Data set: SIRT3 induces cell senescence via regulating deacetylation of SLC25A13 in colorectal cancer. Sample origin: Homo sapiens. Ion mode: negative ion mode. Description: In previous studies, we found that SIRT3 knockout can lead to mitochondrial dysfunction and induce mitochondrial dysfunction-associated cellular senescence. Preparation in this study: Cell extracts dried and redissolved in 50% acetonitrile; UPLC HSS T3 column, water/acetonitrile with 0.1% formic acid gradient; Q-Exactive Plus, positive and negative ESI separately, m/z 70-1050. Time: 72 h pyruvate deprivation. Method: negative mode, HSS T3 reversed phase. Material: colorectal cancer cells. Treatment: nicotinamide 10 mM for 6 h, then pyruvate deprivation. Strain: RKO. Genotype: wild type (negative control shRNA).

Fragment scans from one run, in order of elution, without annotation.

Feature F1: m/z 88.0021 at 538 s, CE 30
59.0120 96
67.0097 12
71.0120 100
88.0021 68

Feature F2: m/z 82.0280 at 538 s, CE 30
64.0176 2
65.9966 3
66.9573 4
67.9998 4
82.0280 100

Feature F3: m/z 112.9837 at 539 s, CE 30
58.0282 1
68.9939 100
69.0329 9
71.0119 1
71.0232 8
72.0072 7
72.9914 1
81.8739 1
85.0276 10
86.0229 4
96.0073 6
112.9840 4

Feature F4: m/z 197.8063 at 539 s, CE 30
61.9866 4
103.9183 7
122.8920 2
123.9001 1
137.0953 1
141.9103 4
153.8982 2
155.1064 1
160.8403 36
162.8373 98
163.8379 1
169.9059 1
171.0655 2
197.8064 100

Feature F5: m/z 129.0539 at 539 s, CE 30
57.0327 6
58.0279 15
61.9866 42
65.0127 63
74.0230 6
85.0276 100
85.0639 5
86.0593 46
88.0385 69
89.0125 17
101.0225 35
103.0283 6
112.0383 17
129.0536 21

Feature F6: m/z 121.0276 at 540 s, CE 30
61.9866 2
65.9967 1
66.0330 1
67.0284 2
79.0283 2
82.0152 1
93.0325 1
94.0279 17
95.0230 1
108.0198 1
121.0276 100

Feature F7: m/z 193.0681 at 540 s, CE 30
74.0229 100
75.0262 26
76.0271 4
90.9317 6
146.9221 1
149.0706 1
158.8449 5
193.0692 5

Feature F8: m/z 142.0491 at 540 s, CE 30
71.0117 7
78.9170 4
85.0277 5
86.8909 4
95.0172 5
99.0431 8
99.0798 6
114.0539 5
116.0236 6
142.0490 100

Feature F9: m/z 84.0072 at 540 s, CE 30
56.2969 16
57.9916 100
61.3704 16
64.6007 16
69.3753 76

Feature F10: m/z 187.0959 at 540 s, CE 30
59.0122 7
61.9866 15
97.0639 6
99.9240 12
115.9188 8
116.9265 4
125.0953 100
125.8712 5
126.0990 7
133.0387 4
141.8662 75
159.8770 50
160.0496 8
187.0958 76

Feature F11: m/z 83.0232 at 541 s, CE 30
67.9998 1
69.3940 1
83.0232 100

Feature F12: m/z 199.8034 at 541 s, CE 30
59.0119 3
61.9865 3
84.0435 2
85.0274 2
103.9181 4
138.0905 5
139.0749 1
139.1107 3
143.9081 2
156.1008 4
162.8373 60
164.8344 53
183.1014 2
199.8034 100

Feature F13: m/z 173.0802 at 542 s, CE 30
57.0329 1
59.0121 2
61.9866 1
83.0483 5
99.9240 1
111.0797 100
112.0830 6
128.8760 1
129.0903 6
130.0854 2
131.0892 5
146.0340 2
155.0695 3
173.0802 68

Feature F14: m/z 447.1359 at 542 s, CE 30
74.0227 8
86.0228 3
128.0334 35
143.0443 52
160.0059 14
179.0452 15
210.0863 15
254.0767 18
272.0873 28
288.0638 8
306.0752 100
307.0792 7
373.8121 3
401.8070 3

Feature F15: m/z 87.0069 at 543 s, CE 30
50.3321 2
58.1088 2
59.0120 4
70.0130 4
78.3219 2
87.0069 100

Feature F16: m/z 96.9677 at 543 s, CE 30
78.9572 100
96.9678 17

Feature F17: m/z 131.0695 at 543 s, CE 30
65.0129 16
67.0284 15
69.0326 9
77.0127 3
85.0278 3
85.0640 87
86.0672 4
87.0433 66
88.0385 3
89.0127 15
91.0283 19
105.0438 3
113.0224 8
131.0695 100

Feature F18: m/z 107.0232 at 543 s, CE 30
64.0049 13
64.0175 2
65.0127 100
65.9967 39
67.0003 1
79.0282 2
79.9997 1
90.0079 5
107.0235 24

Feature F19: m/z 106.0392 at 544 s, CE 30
64.0048 2
64.0175 11
65.0127 22
65.9967 6
79.0283 1
106.0392 100

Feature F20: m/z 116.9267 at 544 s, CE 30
59.0118 1
69.0906 1
72.0071 1
73.0277 28
74.0229 2
74.0309 1
90.0078 1
99.0068 3
99.9239 15
100.9242 2
116.9266 100

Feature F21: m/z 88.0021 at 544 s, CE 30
59.0121 94
60.9912 14
69.0732 51
69.0763 19
71.0120 100
88.0020 61

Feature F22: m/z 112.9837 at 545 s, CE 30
57.0327 1
58.0279 2
59.0117 1
68.9939 100
69.0327 9
71.0119 2
71.0231 6
72.0071 8
72.9913 2
84.9888 2
85.0275 10
86.0227 6
96.0071 3
112.9836 5

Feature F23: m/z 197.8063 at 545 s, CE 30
61.9867 5
103.9184 9
122.8924 3
123.9003 2
131.0693 3
137.0952 2
141.9108 6
153.8985 2
155.1058 2
160.8403 36
162.8374 92
169.9059 2
171.0656 3
197.8064 100

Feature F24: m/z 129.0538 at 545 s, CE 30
58.0279 17
61.9866 54
65.0127 46
71.0121 4
71.0267 5
74.0230 5
85.0277 100
86.0592 28
88.0385 75
89.0125 22
101.0223 40
103.0283 6
112.0385 28
129.0539 19

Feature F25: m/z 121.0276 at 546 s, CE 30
61.9864 1
65.9966 1
66.0331 2
67.0282 1
79.0282 2
82.0154 1
93.0326 1
94.0280 17
95.0232 1
108.0197 1
121.0276 100

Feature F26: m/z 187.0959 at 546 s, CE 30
59.0121 6
61.9866 14
97.0641 5
99.0798 6
99.9239 10
115.9189 7
125.0953 100
125.8711 4
126.0991 6
141.8663 66
143.0695 10
159.8769 46
160.0506 5
187.0958 77

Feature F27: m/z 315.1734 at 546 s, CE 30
63.9608 3
76.9320 3
99.9238 3
111.0065 6
229.1330 13
315.1736 100

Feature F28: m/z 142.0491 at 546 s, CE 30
59.0121 4
68.0228 47
71.0658 4
81.0693 5
99.0433 24
99.0795 5
110.0104 4
116.0237 5
142.0491 100

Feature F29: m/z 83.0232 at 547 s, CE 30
55.9998 1
66.9573 1
83.0232 100

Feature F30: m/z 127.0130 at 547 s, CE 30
60.8874 4
82.0280 38
84.0436 24
85.0387 30
86.0228 19
100.0385 6
110.0227 6
127.0130 100

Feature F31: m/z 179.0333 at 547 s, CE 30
59.0120 1
68.9238 3
87.0069 3
90.9963 5
91.0534 8
94.0278 2
103.9185 3
104.9261 2
134.9861 18
135.0433 100
136.0470 7
137.0336 2
161.0437 4
179.0330 12

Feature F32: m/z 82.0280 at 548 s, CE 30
55.0171 4
55.9998 3
65.9967 9
66.9573 8
67.9998 11
82.0280 100

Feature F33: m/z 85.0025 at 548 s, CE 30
57.9915 8
71.0273 3
85.0025 100

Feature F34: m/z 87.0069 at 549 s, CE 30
59.0120 4
70.0117 5
72.9913 2
87.0069 100

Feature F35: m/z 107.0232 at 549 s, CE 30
64.0049 11
64.0174 2
65.0127 100
65.9967 38
90.0077 5
107.0235 23

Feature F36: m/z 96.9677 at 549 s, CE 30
78.9572 100
79.9554 1
96.9678 17

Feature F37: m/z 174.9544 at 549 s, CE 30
65.0126 2
65.9965 2
91.0283 1
99.9239 2
106.0390 3
116.9265 2
118.9644 15
121.0388 1
133.0387 3
133.0497 1
134.0341 5
146.9593 100
148.0500 8
174.9543 11

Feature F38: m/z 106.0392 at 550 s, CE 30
64.0050 2
64.0175 11
65.0127 25
65.9968 6
79.0284 1
106.0392 100

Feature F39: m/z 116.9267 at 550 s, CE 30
59.0120 1
69.0901 1
72.0072 1
73.0277 24
74.0229 2
74.0310 1
90.0078 1
99.0069 2
99.9239 15
100.9241 2
116.9266 100

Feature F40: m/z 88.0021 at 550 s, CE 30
59.0120 74
60.9912 16
70.1033 20
71.0121 100
88.0023 64

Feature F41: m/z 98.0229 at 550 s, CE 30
55.0171 11
71.0120 26
78.9571 3
82.9244 3
98.0229 100

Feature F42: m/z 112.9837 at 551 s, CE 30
57.0329 1
58.0281 2
58.9122 1
68.9939 100
69.0329 9
70.0279 2
71.0231 7
72.0073 6
84.9894 1
85.0277 11
86.0229 7
96.0070 2
99.0214 1
112.9836 8

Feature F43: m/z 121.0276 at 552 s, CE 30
93.0327 1
94.0280 4
108.0198 1
121.0276 100

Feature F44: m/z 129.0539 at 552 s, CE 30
58.0280 16
59.0120 6
61.9866 53
65.0128 52
74.0231 5
83.0121 4
85.0276 100
86.0593 36
88.0385 63
89.0127 23
101.0227 37
103.0286 5
112.0384 22
129.0535 35

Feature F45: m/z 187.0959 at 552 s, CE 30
59.0121 7
61.9866 13
97.0640 6
99.9239 15
115.9191 8
116.9265 5
125.0953 100
125.8714 6
126.0989 7
133.0386 5
141.8663 59
159.8771 35
160.0500 10
187.0958 83

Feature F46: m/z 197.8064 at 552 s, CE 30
61.9866 9
103.9184 23
122.8922 7
123.8999 5
137.0952 3
141.9109 12
153.8980 6
155.1061 5
160.8403 38
162.8374 79
169.9057 5
171.0662 7
181.0854 2
197.8064 100

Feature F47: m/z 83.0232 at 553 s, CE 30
82.9523 14
83.0232 100

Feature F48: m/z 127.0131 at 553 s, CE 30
58.0280 6
82.0280 57
84.0436 10
85.0275 7
85.0388 48
86.0229 10
127.0130 100

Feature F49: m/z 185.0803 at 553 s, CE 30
59.0120 2
69.0732 1
78.9571 3
96.9678 4
97.0639 2
123.0798 9
125.0952 2
139.8714 1
141.0902 100
142.0314 2
142.0848 2
142.0946 6
167.0698 2
185.0802 14

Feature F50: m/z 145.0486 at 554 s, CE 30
59.0119 25
68.9248 28
77.0122 9
83.0484 84
99.0796 17
101.0590 100
101.9496 7
102.0330 36
102.0540 28
115.9183 9
118.0391 92
119.0232 9
128.0334 10
145.0490 64

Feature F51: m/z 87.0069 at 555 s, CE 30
55.0382 2
56.9929 2
59.0121 3
64.9026 2
70.0100 5
87.0069 100

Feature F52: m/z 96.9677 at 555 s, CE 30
78.9572 100
79.9554 1
96.9678 16

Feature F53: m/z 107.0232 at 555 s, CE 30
64.0049 11
65.0127 100
65.9967 32
66.0161 4
79.0283 2
81.0439 1
90.0077 5
107.0235 20

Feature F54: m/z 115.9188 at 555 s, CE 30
59.0121 2
65.0125 3
71.0484 2
72.0435 5
73.0277 100
74.0228 9
88.0385 6
89.0126 6
90.0079 4
98.0228 5
99.0069 11
99.9239 71
115.9189 85

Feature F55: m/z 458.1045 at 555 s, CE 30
79.9555 2
124.0055 100
149.9846 4
343.0412 5
380.1269 85
381.1297 11
386.0197 1
414.1153 11
458.1056 7

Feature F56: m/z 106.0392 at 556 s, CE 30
64.0048 3
64.0175 11
65.0127 26
65.9967 4
66.0078 1
79.0281 1
106.0392 100

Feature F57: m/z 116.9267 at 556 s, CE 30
59.0119 1
69.0876 1
72.0071 1
73.0277 22
74.0231 2
74.0310 1
90.0079 1
99.0069 2
99.9239 15
100.9240 2
116.9267 100

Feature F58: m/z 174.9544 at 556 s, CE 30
65.0127 4
65.9967 2
72.9913 8
75.0070 9
105.0442 2
106.0390 3
118.9644 13
133.0384 3
133.0497 3
134.0343 7
146.9593 100
148.0499 10
149.0336 2
174.9541 12

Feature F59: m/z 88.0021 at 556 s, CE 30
59.0121 67
71.0121 100
88.0021 46

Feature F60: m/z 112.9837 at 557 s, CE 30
52.9096 1
58.0279 1
68.9939 100
69.0328 11
69.9970 2
71.0231 9
72.0070 3
85.0276 14
86.0228 3
96.0070 6
112.9838 7

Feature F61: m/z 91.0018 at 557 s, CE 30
50.0020 22
64.0049 2
64.0175 6
65.0127 100

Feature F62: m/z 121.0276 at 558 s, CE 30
61.9865 1
66.0330 1
67.0283 1
79.0283 2
82.0153 1
93.0325 1
94.0280 14
108.0198 1
121.0276 100

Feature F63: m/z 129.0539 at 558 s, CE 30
57.0327 6
58.0280 6
61.9866 63
65.0127 66
85.0276 100
86.0308 4
86.0593 41
88.0172 4
88.0385 69
89.0128 22
101.0227 36
103.0284 5
112.0383 24
129.0534 36

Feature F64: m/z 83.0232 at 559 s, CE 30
67.9998 1
83.0232 100

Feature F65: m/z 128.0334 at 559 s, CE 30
82.0280 3
85.0276 8
88.9201 1
101.0225 3
128.0334 100

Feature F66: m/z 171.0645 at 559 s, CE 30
78.9572 2
127.0746 100
128.0779 6
171.0646 22

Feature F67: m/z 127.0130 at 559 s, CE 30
72.9312 7
82.0279 45
84.0436 10
84.0932 7
85.0388 44
86.0228 12
127.0131 100

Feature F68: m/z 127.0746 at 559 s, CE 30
54.0497 5
82.0280 33
84.0435 29
85.0389 33
86.0229 10
127.0745 100

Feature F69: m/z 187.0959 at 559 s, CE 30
59.0120 8
61.9866 9
97.0642 5
99.9239 16
115.9188 9
116.9265 4
125.0953 100
126.0988 7
133.0385 5
141.8663 41
144.0431 5
159.8771 29
160.0499 8
187.0958 86

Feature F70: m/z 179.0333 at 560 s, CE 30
59.0120 1
71.0119 1
87.0069 4
90.9961 4
91.0534 9
103.9183 4
104.9261 3
109.0390 2
134.9860 14
135.0433 100
136.0471 6
137.0344 2
161.0444 4
179.0329 11

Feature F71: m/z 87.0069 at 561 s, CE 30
58.0046 2
59.0120 4
70.0133 3
87.0069 100

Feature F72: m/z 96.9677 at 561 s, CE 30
78.9572 100
79.9553 1
96.9678 17

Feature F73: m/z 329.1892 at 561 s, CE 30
63.9606 4
91.0535 4
100.0022 9
137.0702 2
197.0591 4
212.1030 3
229.1332 16
230.1366 2
241.0489 2
251.2114 2
255.1129 1
285.0393 1
285.1026 6
329.1891 100

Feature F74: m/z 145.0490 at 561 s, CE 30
59.0119 9
81.0327 9
83.0484 82
84.0520 5
99.0432 5
99.0796 7
101.0589 100
102.0329 22
102.0543 8
105.0438 5
115.9186 9
118.0394 75
119.0231 18
145.0490 65

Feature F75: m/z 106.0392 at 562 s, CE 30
64.0049 2
64.0175 9
65.0127 27
65.9967 5
79.0283 1
106.0392 100

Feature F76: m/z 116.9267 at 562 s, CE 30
59.0120 1
69.0905 1
73.0277 21
74.0232 2
90.0081 1
99.0069 2
99.9239 14
100.9240 2
116.9267 100

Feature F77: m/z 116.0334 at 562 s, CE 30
59.0120 4
65.0126 3
67.9280 4
67.9321 5
72.0436 4
73.0277 100
74.0230 8
88.0385 4
89.0127 8
90.0077 5
98.0229 4
99.0070 10
99.9239 68
116.0335 13

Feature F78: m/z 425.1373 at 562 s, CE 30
74.0229 17
91.0380 8
114.0363 20
137.0700 13
155.0806 18
158.0264 11
174.0544 13
192.0647 25
229.1339 69
255.1127 100
256.1157 11
273.1237 19
310.0742 16
347.1596 46

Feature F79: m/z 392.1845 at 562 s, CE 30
61.9866 100
87.0067 2
117.9561 3
229.1334 5
325.1808 2
329.1901 7

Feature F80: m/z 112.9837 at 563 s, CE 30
58.0280 3
68.9939 100
69.0327 9
71.0121 2
71.0231 6
72.0071 8
77.1011 1
78.1034 1
84.9888 2
85.0275 9
86.0230 4
96.0069 3
112.9837 2

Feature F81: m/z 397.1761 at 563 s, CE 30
100.9659 2
229.1332 6
251.2124 2
273.1937 58
274.1978 3
285.1034 2
305.1823 2
307.1805 7
329.1497 3
329.1891 100
330.1924 11
351.1710 92
351.2149 2
352.1740 10

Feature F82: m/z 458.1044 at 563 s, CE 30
79.9555 2
85.0276 4
124.0055 100
149.9846 4
229.1327 3
285.1037 3
329.0924 5
343.0418 5
367.1360 4
380.0773 2
380.1269 75
381.1283 9
414.1155 9
458.1033 6

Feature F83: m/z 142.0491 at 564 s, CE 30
57.0124 3
77.9832 4
99.0432 9
114.0539 6
115.9651 4
116.0229 4
142.0491 100

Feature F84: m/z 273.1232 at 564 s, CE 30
82.0154 22
83.0232 19
91.0535 66
111.0908 3
117.0327 21
134.0594 2
135.0432 20
137.0701 47
138.0737 2
155.0806 10
158.0592 10
229.1331 100
230.1363 12
273.1233 11

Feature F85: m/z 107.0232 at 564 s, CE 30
64.0049 10
64.0174 1
65.0127 100
65.9967 30
66.0079 4
66.0159 4
79.0281 2
90.0077 4
107.0236 19

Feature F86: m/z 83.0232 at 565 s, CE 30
82.9523 17
83.0232 100

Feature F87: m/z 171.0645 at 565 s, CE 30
65.0125 5
78.9571 15
89.0125 2
105.0436 2
109.0642 7
115.9186 5
126.8791 5
127.0745 100
127.1108 4
128.0779 5
130.0393 4
130.0854 8
144.0544 8
171.0646 32

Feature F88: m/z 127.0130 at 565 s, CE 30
58.0281 6
82.0280 45
84.0437 6
85.0388 26
86.0227 24
127.0129 100

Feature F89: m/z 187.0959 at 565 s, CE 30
59.0121 7
61.9864 5
97.0640 6
99.9240 12
115.9188 7
116.0489 5
125.0953 100
126.0989 7
133.0388 5
141.8663 21
159.8769 12
160.0499 7
169.0851 5
187.0959 81

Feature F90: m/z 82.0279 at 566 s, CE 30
55.9999 4
64.0175 3
65.9967 5
66.9574 12
67.9998 9
71.0768 2
82.0280 100

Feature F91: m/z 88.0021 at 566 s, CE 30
51.0227 21
59.0120 85
60.9912 23
71.0120 100
88.0020 76
